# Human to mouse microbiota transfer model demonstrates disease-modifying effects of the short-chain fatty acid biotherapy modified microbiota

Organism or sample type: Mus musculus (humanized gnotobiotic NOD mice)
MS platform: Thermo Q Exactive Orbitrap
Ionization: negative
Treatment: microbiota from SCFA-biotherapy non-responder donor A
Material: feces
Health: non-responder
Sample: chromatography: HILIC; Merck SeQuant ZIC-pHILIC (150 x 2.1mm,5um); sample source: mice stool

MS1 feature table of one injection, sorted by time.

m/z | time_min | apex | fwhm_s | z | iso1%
250.0721 | 10.64 | 4.5e5 | 9 | - | -
374.1082 | 10.64 | 3.5e5 | 10 | - | -
314.1235 | 10.64 | 3.5e5 | 11 | - | -
243.1238 | 10.65 | 1.7e6 | 12 | - | -
307.0824 | 10.65 | 1.4e6 | 36 | - | -
181.0869 | 10.65 | 7.9e5 | 23 | - | -
508.1650 | 10.65 | 4.8e5 | 14 | - | -
189.0515 | 10.65 | 4.0e5 | 9 | - | -
149.0454 | 10.67 | 1.6e6 | 23 | - | -
113.0243 | 10.67 | 1.3e6 | 87 | - | -
221.0123 | 10.67 | 9.3e5 | 14 | - | -
161.0335 | 10.67 | 8.4e5 | 13 | - | -
273.1098 | 10.67 | 5.3e5 | 4 | - | -
103.0400 | 10.67 | 4.8e5 | 28 | - | -
217.0823 | 10.67 | 3.4e5 | 25 | - | -
409.1245 | 10.68 | 3.2e6 | 10 | - | -
209.1029 | 10.68 | 5.9e5 | 10 | - | -
228.0748 | 10.68 | 4.7e5 | 10 | - | -
121.0582 | 10.68 | 4.5e5 | 11 | - | -
172.0251 | 10.68 | 3.9e5 | 9 | - | -
209.0466 | 10.68 | 3.8e5 | 36 | - | -
341.1470 | 10.71 | 3.1e6 | 18 | 1 | 16
162.0771 | 10.71 | 1.7e6 | 22 | - | -
530.1511 | 10.71 | 1.6e6 | 11 | 1 | 31
185.0569 | 10.71 | 1.5e6 | 27 | - | -
339.0718 | 10.71 | 1.5e6 | 15 | - | -
227.0128 | 10.71 | 1.1e6 | 27 | - | -
306.1194 | 10.71 | 1.1e6 | 43 | - | -
403.1237 | 10.71 | 1.0e6 | 33 | - | -
215.0829 | 10.71 | 9.7e5 | 15 | - | -
173.0930 | 10.71 | 9.1e5 | 21 | - | -
279.1091 | 10.71 | 6.2e5 | 23 | - | -
150.0559 | 10.71 | 4.8e5 | 20 | - | -
393.1883 | 10.71 | 3.5e5 | 6 | - | -
204.0876 | 10.73 | 2.8e6 | 40 | - | -
169.0177 | 10.73 | 5.6e5 | 8 | - | -
217.0353 | 10.73 | 5.5e5 | 10 | - | -
123.0450 | 10.73 | 5.0e5 | 17 | - | -
96.9696 | 10.73 | 4.2e5 | 49 | - | -
189.0878 | 10.73 | 3.9e5 | 10 | - | -
